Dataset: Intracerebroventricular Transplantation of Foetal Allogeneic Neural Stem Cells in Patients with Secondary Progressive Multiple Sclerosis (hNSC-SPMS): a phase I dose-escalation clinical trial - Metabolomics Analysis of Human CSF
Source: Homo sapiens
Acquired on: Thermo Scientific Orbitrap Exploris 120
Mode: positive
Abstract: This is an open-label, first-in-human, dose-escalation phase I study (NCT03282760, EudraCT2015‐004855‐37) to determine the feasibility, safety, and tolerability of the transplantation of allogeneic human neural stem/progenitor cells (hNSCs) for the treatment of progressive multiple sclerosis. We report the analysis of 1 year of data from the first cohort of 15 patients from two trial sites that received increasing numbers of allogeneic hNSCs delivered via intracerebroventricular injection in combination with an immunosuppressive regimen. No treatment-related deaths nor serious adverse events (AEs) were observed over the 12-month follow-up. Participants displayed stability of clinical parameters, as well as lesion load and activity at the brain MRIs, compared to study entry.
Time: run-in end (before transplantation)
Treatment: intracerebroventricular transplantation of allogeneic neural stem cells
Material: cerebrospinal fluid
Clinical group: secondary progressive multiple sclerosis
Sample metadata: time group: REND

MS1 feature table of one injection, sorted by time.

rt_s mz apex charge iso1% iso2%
39 106.9508 3.4e5 - - -
39 178.0587 1.9e5 - - -
39 337.0751 1.4e5 - - -
39 467.1022 1.3e5 - - -
40 200.0407 2.7e5 - - -
40 183.1104 1.4e5 - - -
40 279.1292 1.3e5 - - -
40 714.6720 6.7e5 - - -
40 656.7131 6.4e5 - - -
40 150.9323 4.8e5 - - -
40 278.8754 4.4e5 - - -
40 441.1885 3.4e5 - - -
40 636.1480 1.4e5 - - -
40 649.1248 1.2e5 - - -
40 408.7697 5.4e5 - - -
40 709.1685 1.1e5 - - -
40 224.8648 7.7e5 - - -
40 456.6995 7.0e5 - - -
40 458.6965 6.5e5 - - -
40 340.7821 5.9e5 - - -
40 328.8023 5.5e5 - - -
40 514.6581 5.3e5 - - -
40 396.7436 5.3e5 - - -
40 504.6755 4.8e5 - - -
40 338.7850 4.7e5 - - -
40 142.9005 4.4e5 - - -
40 259.0277 1.9e5 - - -
40 374.9449 1.6e5 - - -
41 504.6294 7.7e5 - - -
41 225.0345 7.5e5 - - -
41 366.9132 7.4e5 - - -
41 544.6170 6.9e5 - - -
41 422.8748 6.6e5 - - -
41 724.4841 6.5e5 - - -
41 386.7149 6.1e5 - - -
41 564.5850 5.9e5 - - -
41 662.5313 5.9e5 - - -
41 378.7291 5.9e5 - - -
41 332.7504 5.7e5 - - -
41 508.6235 5.6e5 - - -
41 722.4873 5.5e5 - - -
41 274.7918 5.5e5 - - -
41 668.5227 5.5e5 - - -
41 450.6648 5.3e5 - - -
41 328.7563 5.0e5 - - -
41 798.4168 4.8e5 - - -
41 566.5822 4.8e5 - - -
41 622.5438 4.8e5 - - -
41 562.5879 4.8e5 - - -
41 796.4199 4.7e5 - - -
41 612.5609 4.6e5 - - -
41 726.4813 4.6e5 - - -
41 542.7862 4.5e5 - - -
41 624.5408 4.3e5 - - -
41 602.5757 4.3e5 - - -
41 504.8719 4.0e5 - - -
41 316.9863 3.9e5 - - -
41 444.6736 3.8e5 - - -
41 214.8360 3.8e5 - - -
41 598.7478 3.7e5 - - -
41 212.8389 3.1e5 - - -
41 328.9987 3.1e5 - - -
41 502.8748 3.0e5 - - -
41 620.5469 3.0e5 - - -
41 554.6023 2.7e5 - - -
41 170.9697 2.5e5 - - -
41 368.9102 2.5e5 - - -
41 496.6436 2.5e5 - - -
41 320.7705 2.3e5 - - -
41 502.6324 2.1e5 - - -
41 544.7834 1.3e5 - - -
41 846.5884 7.6e5 - - -
41 786.6327 7.2e5 - - -
41 728.6745 7.0e5 - - -
41 778.4485 7.0e5 - - -
41 424.8719 6.8e5 - - -
41 156.0767 6.3e5 - - -
41 788.6301 6.2e5 - - -
41 482.8305 6.0e5 - - -
41 540.7892 5.7e5 - - -
41 842.5943 5.6e5 - - -
41 308.9546 5.6e5 - - -
41 614.7541 5.5e5 - - -
41 666.7219 5.2e5 - - -
41 90.0550 5.2e5 - - -
41 726.6776 4.9e5 - - -
41 250.9959 4.8e5 - - -
41 904.5476 4.6e5 - - -
41 800.4140 4.3e5 - - -
41 480.8335 4.3e5 - - -
41 730.6718 4.1e5 - - -
41 510.8167 4.0e5 - - -
41 600.7449 4.0e5 - - -
41 484.8276 3.9e5 - - -
41 674.7100 3.9e5 - - -
41 784.6361 3.9e5 - - -
41 848.5851 3.9e5 - - -
41 185.0322 3.7e5 - - -
41 658.7050 3.6e5 - - -
41 788.4340 3.5e5 - - -
41 426.8688 3.4e5 - - -
41 538.7920 3.0e5 - - -
41 189.1345 2.7e5 - - -
41 898.3593 2.5e5 - - -
41 596.7506 2.2e5 - - -
41 842.3977 1.8e5 - - -
41 718.6591 1.8e5 - - -
41 660.7010 1.8e5 - - -
41 684.6924 1.5e5 - - -
41 310.9517 1.4e5 - - -
41 150.0138 1.2e5 - - -
41 554.7986 7.1e5 - - -
41 164.0294 5.0e5 - - -
41 436.8842 5.0e5 - - -
41 608.7633 4.6e5 - - -
41 550.8047 4.4e5 - - -
41 232.1290 3.8e5 - - -
41 556.7954 3.4e5 - - -
41 616.9478 3.2e5 - - -
41 263.0082 2.6e5 - - -
41 614.9507 2.5e5 - - -
41 211.0187 2.5e5 - - -
41 512.8137 2.1e5 - - -
41 263.0268 2.0e5 - - -
41 618.9447 1.8e5 - - -
41 604.9355 1.4e5 - - -
42 144.0655 6.9e5 - - -
42 127.0391 5.6e5 - - -
42 231.1451 5.3e5 - - -
42 499.0334 5.1e5 - - -
42 354.0771 5.0e5 - - -
42 119.0856 4.3e5 - - -
42 501.0305 3.0e5 - - -
42 255.0969 2.4e5 - - -
42 87.0805 2.0e5 - - -
42 429.0623 2.0e5 - - -
42 335.0949 1.9e5 - - -
42 99.0442 1.3e5 - - -
42 332.0952 7.5e5 1 10 -
42 238.9669 5.1e5 - - -
42 228.1225 5.0e5 - - -
42 310.1132 4.3e5 - - -
42 249.1557 4.2e5 - - -
42 233.0631 3.2e5 - - -
42 133.0739 2.0e5 - - -
42 129.0659 1.9e5 - - -
42 131.1180 4.1e5 - - -
42 116.0707 3.8e5 - - -
42 83.0217 3.6e5 - - -
42 245.1356 2.6e5 - - -
42 170.0326 2.4e5 - - -
42 129.0547 2.2e5 - - -
42 220.0693 1.7e5 - - -
42 235.0788 1.7e5 - - -
42 412.0359 1.6e5 - - -
42 579.1715 1.6e5 1 43 -
42 165.0756 7.3e4 - - -
42 256.0927 7.3e5 - - -
42 233.1131 7.3e5 - - -
42 144.1019 7.0e5 - - -
42 417.0616 4.1e5 - - -
42 247.0924 3.6e5 - - -
42 176.1280 2.9e5 - - -
42 173.0419 2.0e5 - - -
42 246.1083 1.5e5 - - -
42 190.0709 1.4e5 - - -
42 186.0760 1.2e5 - - -
42 338.9182 9.5e4 - - -
43 232.1543 7.5e5 - - -
43 148.0604 6.9e5 - - -
43 274.0921 6.1e5 - - -
43 245.0767 5.7e5 - - -
43 257.0743 5.5e5 - - -
43 153.0407 5.3e5 - - -
43 171.1127 5.2e5 - - -
43 157.0971 4.5e5 - - -
43 153.0658 4.3e5 - - -
43 189.0733 3.8e5 - - -
43 193.0971 3.5e5 - - -
43 224.1280 3.4e5 - - -
43 562.1019 3.2e5 - - -
43 295.0593 3.2e5 - - -
43 560.0989 3.1e5 - - -
43 278.9618 2.9e5 - - -
43 349.0615 2.9e5 - - -
43 558.0966 2.9e5 - - -
43 194.1175 2.9e5 - - -
43 102.1279 2.7e5 - - -
43 270.9580 2.4e5 - - -
43 206.0117 2.4e5 - - -
43 152.0472 2.4e5 - - -
43 405.0490 2.4e5 - - -
43 186.1124 2.3e5 - - -
43 246.0906 2.2e5 - - -
43 146.0447 2.1e5 - - -
43 459.0253 2.0e5 - - -
43 346.1241 1.8e5 - - -
43 280.0528 1.8e5 - - -
43 336.9204 1.8e5 - - -
43 257.1129 1.8e5 - - -
43 115.0503 1.8e5 - - -
43 557.0970 1.7e5 - - -
43 218.9876 1.6e5 - - -
43 113.0348 1.4e5 - - -
43 106.0500 1.3e5 - - -
43 108.0810 1.2e5 - - -
43 165.0135 1.1e5 - - -
43 172.0403 1.1e5 - - -
43 143.0815 1.1e5 - - -
43 554.9607 1.1e5 - - -
43 374.8973 1.0e5 - - -
43 170.1175 9.3e4 - - -
43 273.0483 8.7e4 - - -
43 168.1018 7.5e4 - - -
43 176.0658 7.5e4 - - -
43 170.0811 7.0e4 - - -
43 173.0784 5.7e5 - - -
43 148.0426 3.1e5 - - -
43 96.0446 2.5e5 - - -
43 102.0551 2.5e5 - - -
43 94.0653 2.4e5 - - -
43 242.9821 2.3e5 - - -
43 146.0812 1.9e5 - - -
43 497.0025 1.8e5 - - -
43 150.9978 1.3e5 - - -
43 175.0015 1.2e5 - - -
43 594.1583 9.1e4 - - -
43 260.1062 9.0e4 - - -
43 394.8792 7.3e4 - - -
43 454.8355 6.9e4 - - -
43 175.0899 6.7e4 - - -
43 135.0029 7.3e5 - - -
43 231.0838 6.8e5 - - -
43 132.9873 6.7e5 - - -
43 271.2268 4.0e5 - - -
43 272.0199 2.3e5 - - -
43 171.1492 1.8e5 - - -
43 210.0501 1.8e5 - - -
43 297.2425 1.5e5 - - -
43 168.0641 1.4e5 - - -
43 143.0336 1.2e5 - - -
43 190.9458 1.1e5 - - -
43 285.2424 1.1e5 - - -
43 560.1316 1.1e5 - - -
43 124.0394 9.8e4 - - -
43 176.0293 7.2e4 - - -
43 233.9821 7.2e4 - - -
43 279.2318 5.9e4 - - -
43 383.1160 4.3e5 - - -
43 219.0265 4.1e5 - - -
43 195.1227 2.1e5 - - -
43 256.2635 1.3e5 - - -
43 667.1770 1.1e5 - - -
43 269.1384 1.0e5 - - -
43 308.8786 7.0e4 - - -
43 479.1426 6.8e4 - - -
43 561.1283 6.5e4 - - -
43 373.0249 6.2e4 - - -
43 310.8758 6.1e4 - - -
43 306.9578 5.7e4 - - -
43 183.0864 5.7e4 - - -
43 322.9641 5.2e4 - - -
44 256.8207 4.9e5 - - -
44 198.8621 3.0e5 - - -
44 265.9980 2.9e5 - - -
44 496.8399 1.2e5 - - -
44 430.6967 1.0e5 - - -
44 492.8459 1.0e5 - - -
44 267.9951 9.7e4 - - -
44 441.1885 7.9e4 - - -
44 595.1559 5.3e4 - - -
44 261.1308 2.8e5 - - -
44 314.7794 1.6e5 - - -
44 374.7350 1.3e5 - - -
44 370.7409 8.0e4 - - -
44 239.1489 7.2e4 - - -
44 260.8148 5.9e4 - - -
44 272.7946 5.1e4 - - -
44 318.7734 4.5e4 - - -
44 428.6995 4.3e4 - - -
44 316.7764 1.1e5 - - -
44 312.7823 9.3e4 - - -
44 205.0971 8.9e4 - - -
44 188.0706 8.5e4 - - -
44 275.1101 7.4e4 - - -
44 199.1805 5.4e4 - - -
44 207.1103 4.7e4 - - -
44 187.1263 5.4e4 - - -
44 434.6907 5.2e4 - - -
45 185.1284 1.7e5 - - -
45 478.1462 8.7e4 - - -
45 432.6938 8.7e4 - - -
45 170.9698 7.4e4 - - -
45 582.2076 6.7e4 1 45 29
45 488.6554 4.0e4 - - -
45 206.9771 3.9e4 - - -
46 477.1464 2.6e5 - - -
46 262.9201 6.0e4 - - -
46 272.9489 3.7e4 - - -
46 147.0029 1.9e5 - - -
46 204.9614 9.5e4 - - -
46 322.8758 3.8e4 - - -
46 264.9172 4.8e4 - - -
46 206.9585 4.3e4 - - -
46 320.8787 4.3e4 - - -
47 206.8204 4.2e4 - - -
47 208.8175 3.9e4 - - -
47 132.9873 7.2e4 - - -
47 252.9721 4.1e4 - - -
47 258.9801 3.1e5 1 8 -
47 318.9358 5.1e4 - - -
47 338.9209 3.9e4 - - -
48 316.9388 1.4e5 - - -
48 175.9545 6.0e4 - - -
48 203.9747 4.6e4 - - -
48 324.7346 4.3e4 - - -
48 170.9610 4.0e4 - - -
48 172.9563 6.1e5 1 4 34
48 131.9299 1.1e5 - - -
48 149.9404 9.1e4 - - -
48 110.5218 5.0e4 - - -
49 99.0138 1.5e5 - - -
49 94.0452 1.9e5 - - -
49 110.5219 6.3e4 - - -
49 90.0085 1.0e5 - - -
49 127.9795 9.0e4 - - -
49 168.9824 6.2e4 - - -
49 99.0098 5.1e4 - - -
49 143.0396 4.9e4 - - -
49 106.5203 4.0e4 - - -
49 100.0290 3.8e4 - - -
50 99.0137 1.8e5 - - -
50 99.0122 4.4e4 - - -
50 82.5372 6.8e5 - - -
50 105.5201 8.4e4 - - -
50 140.9958 5.6e4 - - -
50 145.9899 3.9e4 - - -
50 182.0291 5.7e4 - - -
50 158.9977 5.4e4 - - -
50 134.0394 5.0e4 - - -
51 186.0086 5.7e4 - - -
51 177.0083 5.1e4 - - -
51 73.5318 1.1e5 - - -
51 214.0035 6.7e4 - - -
52 170.9817 8.8e4 - - -
52 191.9827 4.4e4 - - -
52 173.9774 4.0e4 - - -
52 149.9559 5.3e4 - - -
52 190.9875 1.7e5 - - -
53 126.9717 1.4e5 - - -
53 158.9614 2.8e5 - - -
53 186.9927 9.7e4 - - -
53 171.9930 5.7e4 - - -
53 141.9586 6.2e5 1 3 -
53 185.9833 1.1e5 - - -
53 144.9569 6.0e4 - - -
53 204.1230 5.9e5 - - -
53 137.9876 1.4e5 - - -
53 303.2530 8.0e4 - - -
53 217.0032 6.4e4 - - -
53 162.9926 5.6e4 - - -
54 173.0420 1.9e5 - - -
54 135.0030 1.2e5 - - -
54 280.5529 1.1e5 - - -
54 211.0689 9.1e4 - - -
54 169.9773 8.8e4 - - -
54 281.5544 8.4e4 - - -
54 280.0530 6.9e4 - - -
54 279.5519 6.8e4 - - -
54 189.0870 6.0e4 - - -
54 560.0994 5.6e4 - - -
54 202.9875 4.2e4 - - -
54 162.9674 4.1e4 - - -
54 140.9872 2.2e5 - - -
54 230.9825 2.1e5 1 15 -
54 206.0482 9.4e4 - - -
54 115.0504 8.3e4 - - -
54 353.2663 8.3e4 - - -
54 207.9666 4.5e4 - - -
54 189.0082 4.3e4 - - -
54 166.0724 2.0e5 - - -
54 283.1402 1.2e5 - - -
54 262.1285 6.9e5 - - -
54 159.0277 6.9e5 - - -
54 440.9810 6.8e5 - - -
54 247.1289 6.7e5 - - -
54 166.0533 5.9e5 - - -
54 233.9821 5.1e5 - - -
54 157.0132 4.6e5 - - -
54 212.0077 4.3e5 - - -
54 409.0195 3.4e5 - - -
54 229.1547 2.8e5 - - -
54 139.0027 2.7e5 - - -
54 393.9829 2.5e5 - - -
54 204.0190 2.3e5 - - -
54 290.9785 2.3e5 - - -
54 148.0427 2.3e5 - - -
54 145.5128 2.2e5 - - -
54 205.0287 2.1e5 - - -
54 133.0319 1.9e5 - - -
